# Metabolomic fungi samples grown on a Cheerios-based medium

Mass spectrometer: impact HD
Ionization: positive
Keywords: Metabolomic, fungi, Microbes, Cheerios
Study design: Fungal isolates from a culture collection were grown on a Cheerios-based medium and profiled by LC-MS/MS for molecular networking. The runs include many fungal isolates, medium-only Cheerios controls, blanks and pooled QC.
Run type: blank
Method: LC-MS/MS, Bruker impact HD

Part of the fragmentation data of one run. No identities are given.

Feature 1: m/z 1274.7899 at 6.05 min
peaks = [
    (111.078,0.03),
    (123.043,0.02),
    (123.083,0.02),
    (125.095,0.02),
    (139.111,0.02),
    (173.010,0.03),
    (195.097,0.02),
    (221.115,0.05),
    (293.135,0.03),
    (295.116,0.03),
    (377.228,0.02),
    (477.180,0.03),
    (553.261,0.05),
    (555.295,0.06),
    (557.252,0.03),
    (559.229,0.02),
    (559.308,0.03),
    (569.366,0.02),
    (741.598,0.18),
    (742.599,0.06),
    (743.623,0.04),
    (1274.791,1.00)
]

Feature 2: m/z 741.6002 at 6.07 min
peaks = [
    (123.042,0.03),
    (137.058,0.02),
    (179.068,0.01),
    (193.085,0.01),
    (195.100,0.02),
    (197.079,0.02),
    (207.101,0.01),
    (209.078,0.02),
    (221.115,0.01),
    (237.109,0.02),
    (253.105,0.02),
    (267.121,0.01),
    (306.282,0.05),
    (307.283,0.02),
    (308.293,0.01),
    (339.145,0.01),
    (369.192,0.01),
    (369.299,0.01),
    (381.184,0.02),
    (413.179,0.01),
    (423.203,0.01),
    (741.599,1.00)
]

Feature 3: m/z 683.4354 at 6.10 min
peaks = [
    (123.043,0.35),
    (137.058,0.31),
    (181.086,0.28),
    (184.134,0.28),
    (199.145,0.47),
    (209.079,0.23),
    (227.141,0.60),
    (237.113,0.30),
    (253.155,0.46),
    (271.167,0.31),
    (313.215,0.23),
    (340.222,0.42),
    (341.163,0.24),
    (352.225,0.93),
    (367.180,0.29),
    (370.235,0.91),
    (371.240,0.23),
    (381.191,0.24),
    (385.186,0.23),
    (468.285,0.31),
    (483.320,1.00),
    (568.373,0.27)
]

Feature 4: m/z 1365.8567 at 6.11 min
peaks = [
    (164.091,0.06),
    (223.092,0.05),
    (227.148,0.07),
    (253.151,0.07),
    (265.107,0.06),
    (340.221,0.06),
    (352.227,0.28),
    (353.232,0.10),
    (356.224,0.08),
    (370.234,0.38),
    (385.247,0.13),
    (468.277,0.22),
    (469.299,0.16),
    (483.319,0.77),
    (484.319,0.23),
    (537.309,0.13),
    (568.371,1.00),
    (569.378,0.40),
    (795.502,0.07),
    (798.498,0.76),
    (799.507,0.36),
    (907.587,0.06)
]

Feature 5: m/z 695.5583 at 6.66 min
peaks = [
    (123.043,0.08),
    (137.058,0.04),
    (181.084,0.06),
    (193.086,0.03),
    (197.080,0.03),
    (207.098,0.03),
    (209.077,0.05),
    (221.115,0.03),
    (223.094,0.04),
    (237.109,0.04),
    (251.126,0.03),
    (253.108,0.03),
    (255.122,0.03),
    (267.121,0.04),
    (279.118,0.03),
    (323.151,0.04),
    (329.161,0.03),
    (337.164,0.04),
    (341.153,0.04),
    (369.186,0.04),
    (381.186,0.04),
    (695.559,1.00)
]

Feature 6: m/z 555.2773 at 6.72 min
peaks = [
    (121.063,0.29),
    (123.042,1.00),
    (137.057,0.44),
    (177.089,0.26),
    (179.068,0.20),
    (181.084,0.88),
    (195.099,0.45),
    (197.079,0.36),
    (209.080,0.35),
    (221.116,0.30),
    (223.092,0.28),
    (237.111,0.70),
    (251.125,0.24),
    (253.110,0.28),
    (255.126,0.29),
    (267.121,0.23),
    (279.123,0.24),
    (293.136,0.22),
    (295.155,0.34),
    (309.167,0.23),
    (311.148,0.28),
    (555.277,0.26)
]

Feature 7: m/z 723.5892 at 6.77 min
peaks = [
    (123.043,0.18),
    (137.057,0.11),
    (179.070,0.09),
    (181.084,0.16),
    (193.084,0.07),
    (195.098,0.10),
    (197.077,0.08),
    (209.079,0.13),
    (211.095,0.11),
    (223.094,0.07),
    (253.106,0.09),
    (255.119,0.15),
    (295.151,0.08),
    (309.129,0.07),
    (329.157,0.10),
    (351.179,0.09),
    (365.193,0.11),
    (381.189,0.08),
    (407.240,0.07),
    (425.214,0.09),
    (721.499,0.07),
    (723.588,1.00)
]

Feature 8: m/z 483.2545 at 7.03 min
peaks = [
    (123.042,1.00),
    (137.057,0.40),
    (163.072,0.27),
    (177.090,0.35),
    (179.068,0.28),
    (179.106,0.28),
    (181.083,0.52),
    (183.064,0.22),
    (193.084,0.27),
    (195.098,0.26),
    (209.079,0.42),
    (223.095,0.32),
    (237.111,0.81),
    (251.125,0.22),
    (253.107,0.28),
    (255.121,0.22),
    (277.144,0.38),
    (293.132,0.22),
    (295.152,0.37),
    (351.179,0.22),
    (481.242,0.28),
    (483.256,0.30)
]

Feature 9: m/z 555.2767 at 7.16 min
peaks = [
    (121.063,0.27),
    (123.043,1.00),
    (137.058,0.71),
    (179.071,0.27),
    (181.083,0.89),
    (193.084,0.39),
    (195.099,0.54),
    (197.079,0.37),
    (209.079,0.58),
    (223.094,0.29),
    (237.111,0.59),
    (251.127,0.34),
    (255.123,0.38),
    (267.120,0.27),
    (293.138,0.50),
    (295.121,0.29),
    (295.150,0.49),
    (297.131,0.29),
    (311.147,0.40),
    (313.163,0.29),
    (325.165,0.26),
    (555.280,0.29)
]

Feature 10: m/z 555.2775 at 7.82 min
peaks = [
    (121.065,0.20),
    (123.043,1.00),
    (137.058,0.35),
    (181.084,0.45),
    (193.082,0.27),
    (195.102,0.30),
    (197.080,0.39),
    (209.079,0.35),
    (223.094,0.25),
    (235.132,0.21),
    (237.111,0.41),
    (237.147,0.19),
    (251.125,0.26),
    (253.107,0.29),
    (253.143,0.19),
    (255.123,0.28),
    (267.124,0.20),
    (295.156,0.24),
    (309.138,0.21),
    (309.166,0.18),
    (311.147,0.36),
    (553.294,0.27)
]

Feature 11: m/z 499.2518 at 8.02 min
peaks = [
    (121.064,0.24),
    (123.042,1.00),
    (137.057,0.28),
    (179.069,0.39),
    (179.105,0.24),
    (181.084,0.44),
    (193.084,0.24),
    (195.101,0.31),
    (209.080,0.21),
    (221.116,0.24),
    (223.097,0.24),
    (235.132,0.18),
    (237.110,0.36),
    (251.127,0.20),
    (253.105,0.17),
    (255.121,0.36),
    (267.121,0.21),
    (295.117,0.16),
    (295.151,0.20),
    (309.167,0.21),
    (369.190,0.16),
    (499.252,0.26)
]

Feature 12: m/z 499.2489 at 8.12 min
peaks = [
    (121.062,0.35),
    (123.041,1.00),
    (137.057,0.65),
    (165.054,0.32),
    (177.087,0.23),
    (179.068,0.44),
    (181.083,0.90),
    (193.085,0.42),
    (195.100,0.46),
    (197.079,0.45),
    (209.080,0.57),
    (223.094,0.40),
    (237.109,0.87),
    (251.125,0.43),
    (253.104,0.44),
    (255.121,0.78),
    (267.119,0.31),
    (295.151,0.45),
    (309.166,0.38),
    (311.143,0.28),
    (367.174,0.27),
    (499.249,0.35)
]

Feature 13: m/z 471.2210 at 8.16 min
peaks = [
    (123.042,0.96),
    (179.068,0.24),
    (181.085,0.44),
    (193.084,0.28),
    (195.101,0.46),
    (197.078,0.54),
    (205.083,0.26),
    (207.103,0.31),
    (209.082,1.00),
    (211.095,0.33),
    (221.117,0.31),
    (223.095,0.24),
    (237.108,0.28),
    (251.093,0.27),
    (255.122,0.48),
    (265.108,0.32),
    (267.121,0.75),
    (281.137,0.46),
    (283.111,0.26),
    (309.131,0.34),
    (325.159,0.35),
    (469.242,0.51)
]

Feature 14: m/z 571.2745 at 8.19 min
peaks = [
    (123.043,1.00),
    (137.058,0.49),
    (179.068,0.22),
    (181.085,0.39),
    (183.062,0.24),
    (195.101,0.33),
    (197.080,0.36),
    (209.080,0.40),
    (211.096,0.25),
    (223.096,0.26),
    (235.132,0.21),
    (237.111,0.47),
    (253.141,0.21),
    (255.121,0.24),
    (267.123,0.37),
    (269.133,0.23),
    (295.155,0.33),
    (313.166,0.19),
    (325.165,0.24),
    (329.158,0.68),
    (569.297,0.25),
    (571.278,0.21)
]

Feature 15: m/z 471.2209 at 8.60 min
peaks = [
    (121.062,0.23),
    (123.042,0.96),
    (137.060,0.30),
    (163.072,0.35),
    (179.070,0.29),
    (181.084,0.66),
    (183.063,0.29),
    (193.084,0.30),
    (197.081,0.27),
    (207.100,0.34),
    (209.079,1.00),
    (223.097,0.55),
    (237.111,0.41),
    (255.123,0.58),
    (267.122,0.47),
    (281.138,0.28),
    (283.116,0.31),
    (293.144,0.21),
    (295.156,0.28),
    (311.155,0.22),
    (341.155,0.21),
    (469.244,0.33)
]

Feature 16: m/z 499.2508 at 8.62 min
peaks = [
    (121.063,0.28),
    (123.042,1.00),
    (137.057,0.36),
    (163.072,0.23),
    (164.083,0.26),
    (179.068,0.39),
    (181.084,0.60),
    (183.064,0.22),
    (193.083,0.24),
    (195.100,0.69),
    (197.079,0.25),
    (209.081,0.32),
    (237.110,0.54),
    (253.102,0.31),
    (253.141,0.32),
    (255.120,0.60),
    (267.120,0.27),
    (293.135,0.24),
    (295.155,0.31),
    (309.169,0.39),
    (369.197,0.24),
    (497.275,0.29)
]

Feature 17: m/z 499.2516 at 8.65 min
peaks = [
    (123.042,1.00),
    (124.047,0.22),
    (137.058,0.29),
    (179.069,0.24),
    (179.106,0.20),
    (181.085,0.66),
    (183.064,0.23),
    (193.087,0.22),
    (195.100,0.47),
    (197.079,0.36),
    (223.096,0.22),
    (237.113,0.49),
    (239.123,0.20),
    (251.090,0.23),
    (251.125,0.27),
    (253.104,0.23),
    (255.121,0.57),
    (267.122,0.23),
    (283.116,0.26),
    (295.155,0.34),
    (309.170,0.22),
    (311.150,0.25)
]

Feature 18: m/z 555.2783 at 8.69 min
peaks = [
    (123.042,1.00),
    (137.057,0.30),
    (179.068,0.22),
    (181.086,0.52),
    (193.085,0.27),
    (195.100,0.42),
    (197.080,0.31),
    (209.082,0.29),
    (235.133,0.26),
    (237.111,0.37),
    (251.126,0.24),
    (253.109,0.34),
    (253.143,0.27),
    (255.125,0.42),
    (267.122,0.24),
    (293.135,0.26),
    (295.150,0.28),
    (311.154,0.25),
    (313.165,0.23),
    (553.270,0.23),
    (553.293,0.25),
    (555.280,0.24)
]

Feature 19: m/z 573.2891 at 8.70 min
peaks = [
    (123.042,1.00),
    (137.058,0.62),
    (181.084,1.00),
    (183.065,0.40),
    (193.085,0.37),
    (195.101,0.48),
    (197.079,0.52),
    (209.080,0.61),
    (211.092,0.30),
    (237.111,0.47),
    (251.128,0.27),
    (253.143,0.26),
    (255.119,0.38),
    (267.122,0.34),
    (269.141,0.32),
    (295.152,0.25),
    (311.146,0.37),
    (329.158,0.76),
    (341.160,0.29),
    (571.298,0.33),
    (571.504,0.31),
    (573.296,0.47)
]

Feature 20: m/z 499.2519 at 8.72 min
peaks = [
    (121.064,0.28),
    (123.042,1.00),
    (137.060,0.48),
    (163.072,0.20),
    (179.071,0.27),
    (181.085,0.98),
    (193.083,0.33),
    (195.103,0.55),
    (197.081,0.44),
    (209.079,0.44),
    (223.097,0.29),
    (235.134,0.25),
    (237.110,0.80),
    (239.085,0.23),
    (253.107,0.38),
    (255.124,0.48),
    (267.122,0.27),
    (293.138,0.28),
    (295.151,0.46),
    (369.187,0.22),
    (497.235,0.31),
    (499.256,0.22)
]

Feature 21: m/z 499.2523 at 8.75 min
peaks = [
    (123.042,1.00),
    (137.058,0.31),
    (139.075,0.25),
    (179.069,0.26),
    (179.102,0.26),
    (181.084,0.69),
    (193.084,0.36),
    (195.100,0.57),
    (197.079,0.34),
    (209.079,0.43),
    (221.117,0.30),
    (223.096,0.26),
    (235.130,0.25),
    (237.110,0.64),
    (251.126,0.24),
    (253.106,0.32),
    (253.143,0.34),
    (255.120,0.45),
    (295.153,0.48),
    (309.133,0.27),
    (309.163,0.37),
    (499.251,0.28)
]

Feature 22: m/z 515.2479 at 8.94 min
peaks = [
    (123.042,1.00),
    (137.058,0.54),
    (138.065,0.23),
    (139.073,0.22),
    (169.048,0.24),
    (179.067,0.30),
    (181.086,0.76),
    (183.064,0.28),
    (193.084,0.37),
    (195.100,0.34),
    (197.078,0.45),
    (209.078,0.51),
    (221.113,0.25),
    (235.131,0.28),
    (237.112,0.68),
    (239.126,0.26),
    (251.126,0.23),
    (255.120,0.54),
    (267.122,0.46),
    (269.136,0.43),
    (325.166,0.32),
    (515.253,0.23)
]

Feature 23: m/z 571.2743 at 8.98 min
peaks = [
    (121.065,0.26),
    (123.042,1.00),
    (137.059,0.54),
    (179.068,0.32),
    (181.084,0.45),
    (193.083,0.39),
    (195.100,0.38),
    (197.081,0.63),
    (209.079,0.46),
    (221.116,0.29),
    (223.094,0.32),
    (237.113,0.35),
    (251.127,0.47),
    (253.106,0.35),
    (255.121,0.44),
    (267.124,0.37),
    (309.167,0.26),
    (311.147,0.40),
    (323.148,0.26),
    (327.139,0.25),
    (329.159,0.31),
    (569.292,0.30)
]

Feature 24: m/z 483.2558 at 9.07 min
peaks = [
    (122.097,0.30),
    (123.043,1.00),
    (137.059,0.36),
    (165.052,0.41),
    (179.071,0.39),
    (181.085,0.80),
    (183.065,0.31),
    (193.083,0.45),
    (195.100,0.42),
    (209.080,0.72),
    (223.095,0.50),
    (235.132,0.41),
    (237.110,0.58),
    (267.124,0.40),
    (277.144,0.28),
    (281.135,0.29),
    (293.135,0.27),
    (293.174,0.29),
    (295.154,0.31),
    (351.181,0.40),
    (481.247,0.32),
    (483.259,0.40)
]

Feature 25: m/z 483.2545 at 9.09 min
peaks = [
    (121.063,0.24),
    (122.097,0.22),
    (123.043,1.00),
    (137.058,0.39),
    (164.081,0.30),
    (177.089,0.27),
    (181.084,0.65),
    (183.063,0.30),
    (195.099,0.41),
    (197.078,0.34),
    (209.079,0.35),
    (221.116,0.27),
    (223.095,0.41),
    (235.133,0.40),
    (237.111,0.67),
    (251.126,0.28),
    (255.123,0.28),
    (277.140,0.30),
    (293.133,0.23),
    (295.156,0.45),
    (481.269,0.27),
    (483.256,0.36)
]

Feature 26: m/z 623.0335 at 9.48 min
peaks = [
    (274.934,0.04),
    (287.950,0.04),
    (289.940,0.07),
    (329.961,0.04),
    (331.955,0.08),
    (333.950,0.04),
    (351.953,0.05),
    (353.959,0.06),
    (373.959,0.04),
    (393.970,0.14),
    (394.973,0.04),
    (395.965,0.04),
    (413.975,0.07),
    (415.973,0.10),
    (455.985,0.11),
    (475.999,0.16),
    (477.991,0.30),
    (478.988,0.04),
    (540.008,0.81),
    (541.012,0.10),
    (558.017,0.30),
    (623.032,1.00)
]

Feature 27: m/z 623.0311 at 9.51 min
peaks = [
    (123.045,0.04),
    (289.944,0.06),
    (309.129,0.05),
    (323.143,0.07),
    (331.954,0.07),
    (332.940,0.04),
    (351.959,0.06),
    (393.972,0.18),
    (413.981,0.16),
    (415.970,0.12),
    (455.988,0.19),
    (457.987,0.08),
    (475.993,0.17),
    (477.989,0.30),
    (479.001,0.05),
    (540.006,0.94),
    (541.007,0.09),
    (558.017,0.22),
    (623.034,1.00)
]

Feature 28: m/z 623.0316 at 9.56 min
peaks = [
    (125.991,0.04),
    (329.959,0.04),
    (331.952,0.07),
    (333.950,0.04),
    (393.969,0.17),
    (413.975,0.12),
    (415.970,0.07),
    (455.987,0.12),
    (475.996,0.18),
    (477.989,0.34),
    (540.005,0.78),
    (541.010,0.10),
    (558.015,0.25),
    (623.033,1.00)
]

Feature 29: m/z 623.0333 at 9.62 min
peaks = [
    (289.943,0.05),
    (329.960,0.04),
    (331.951,0.11),
    (333.951,0.04),
    (351.959,0.08),
    (393.969,0.12),
    (411.990,0.04),
    (413.980,0.14),
    (415.970,0.09),
    (455.987,0.13),
    (457.984,0.05),
    (475.993,0.13),
    (477.990,0.30),
    (540.005,0.84),
    (541.007,0.10),
    (558.016,0.24),
    (623.033,1.00)
]

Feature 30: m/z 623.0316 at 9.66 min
peaks = [
    (288.930,0.04),
    (289.941,0.05),
    (329.958,0.06),
    (331.954,0.12),
    (351.961,0.08),
    (353.957,0.04),
    (393.970,0.15),
    (395.969,0.05),
    (413.976,0.08),
    (415.974,0.07),
    (455.988,0.14),
    (457.985,0.05),
    (475.996,0.19),
    (477.989,0.28),
    (540.005,0.77),
    (541.007,0.13),
    (558.020,0.32),
    (623.031,1.00)
]

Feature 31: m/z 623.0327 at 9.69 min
peaks = [
    (125.992,0.04),
    (269.937,0.05),
    (309.955,0.04),
    (331.955,0.10),
    (333.945,0.05),
    (351.959,0.04),
    (354.944,0.03),
    (393.973,0.11),
    (395.968,0.04),
    (413.975,0.13),
    (415.971,0.10),
    (455.990,0.13),
    (457.980,0.07),
    (475.992,0.16),
    (477.990,0.31),
    (494.003,0.04),
    (540.007,0.69),
    (541.003,0.08),
    (558.021,0.21),
    (559.018,0.04),
    (623.034,1.00)
]
